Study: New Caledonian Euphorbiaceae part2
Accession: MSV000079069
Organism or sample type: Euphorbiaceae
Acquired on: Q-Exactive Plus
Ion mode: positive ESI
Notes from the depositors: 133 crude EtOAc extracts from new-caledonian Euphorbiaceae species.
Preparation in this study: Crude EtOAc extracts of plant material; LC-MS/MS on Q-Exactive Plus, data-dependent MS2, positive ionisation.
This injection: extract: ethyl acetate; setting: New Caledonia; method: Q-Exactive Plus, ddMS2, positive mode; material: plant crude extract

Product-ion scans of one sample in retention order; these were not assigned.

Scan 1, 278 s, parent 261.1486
# VS, > 70 %
179.070
# M, 10–30 %
225.127 177.055 135.081 173.096 243.138 161.060 201.091 187.075 215.143 95.086 210.104
# W, ≤ 10 %
161.096 175.075 133.065 180.073 64.076 67.055 188.083 189.091 159.080 163.076 192.963 205.086 187.111

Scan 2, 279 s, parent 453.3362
# VS, > 70 %
121.101 95.086 119.086 133.101 109.101 147.117 107.086 453.342
# S, 30–70 %
161.133 173.132 159.117 187.148 175.148 145.101 135.117 81.070 435.330 189.164 199.148 171.117 185.132 93.070 201.163 149.133 69.070 105.070 157.101 213.163

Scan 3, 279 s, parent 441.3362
# VS, > 70 %
95.086 121.101 107.086 109.101 147.117 161.132
# S, 30–70 %
145.101 133.101 135.117 119.086 173.132 159.117 187.148 81.070 149.132 123.117 201.164 189.163 175.148 185.132 93.070 199.148 163.148 171.117
# M, 10–30 %
85.065 205.158 203.179 203.143

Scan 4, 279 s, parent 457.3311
# VS, > 70 %
95.086 121.101
# S, 30–70 %
107.086 119.086 133.101 147.117 109.101 187.148 81.070 135.117 145.101 161.133 159.117 173.133 175.148 149.132 123.117 185.133 105.070 93.070
# M, 10–30 %
189.163 205.158 201.163 199.148 203.144 137.133 163.148 175.112

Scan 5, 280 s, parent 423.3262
# VS, > 70 %
95.086 133.101 161.133 107.086 135.117 121.101 187.148 147.117 159.117 119.086 109.101
# S, 30–70 %
173.133 145.101 201.164 81.070 175.148 85.065 185.133 123.117 199.148 149.133 105.070 171.117 203.143 405.315 157.101 93.070 423.327

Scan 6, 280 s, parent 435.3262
# VS, > 70 %
95.086 133.101 159.117 107.086 119.086 121.101 173.133 147.117 435.329 109.101 149.096 81.070
# S, 30–70 %
145.101 185.133 137.096 187.148 189.128 199.148 105.070 171.116 135.117 161.132 157.101 135.080 213.163 201.164 131.085 93.070

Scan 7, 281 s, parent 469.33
# VS, > 70 %
133.101 451.321 121.101 107.086 95.086 119.086 109.101 173.133
# S, 30–70 %
469.337 135.117 159.117 147.117 187.148 175.148 161.132 81.070 145.101 189.164 149.132 123.117 93.070 185.132 215.143 171.116 201.164 135.081 399.327 149.097

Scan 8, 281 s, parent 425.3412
# VS, > 70 %
95.086 109.101
# S, 30–70 %
133.101 121.101 81.070 107.086 161.133 147.117 123.117 135.117 119.086 159.117 149.133 227.179 137.133 145.101 173.133 69.070 189.164
# M, 10–30 %
93.070 175.148 187.148 171.117 163.148 105.070 83.086 199.148 131.086

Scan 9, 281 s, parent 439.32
# VS, > 70 %
95.086 121.101 107.086 119.086 133.101
# S, 30–70 %
109.101 147.117 135.117 145.101 187.148 161.133 81.070 173.133 159.117 201.164 185.133 175.148 199.148 105.070 171.117 123.117 131.085 189.164 157.101 149.133 93.070 163.148 213.164

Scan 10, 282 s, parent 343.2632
# VS, > 70 %
133.101 123.081 343.263 95.086 121.101 147.117 107.086
# S, 30–70 %
161.133 135.117 240.232 109.102 325.252 159.117 151.111 201.164 119.086 137.096 173.132 64.062 187.148 123.117 81.070 149.132 175.148 145.101 93.070 149.096 125.096

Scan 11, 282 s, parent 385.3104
# VS, > 70 %
135.117 147.117
# S, 30–70 %
107.086 95.086 121.102 161.133 149.132 93.070 149.023 133.101 81.070 109.101 135.044 119.086 145.101 175.148
# M, 10–30 %
105.070 159.117 173.132 123.117 187.148 201.163 385.310 349.288 163.148 213.164 199.149 215.179

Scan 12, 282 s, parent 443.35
# VS, > 70 %
121.101
# S, 30–70 %
95.086 81.070 109.102 133.101 137.133 161.133 123.117 159.117
# M, 10–30 %
201.164 93.070 107.086 175.148 135.117 147.117 149.133 173.133 119.086 187.148 145.101 397.309 189.164 199.148 163.148 105.070 185.132 205.122 313.216
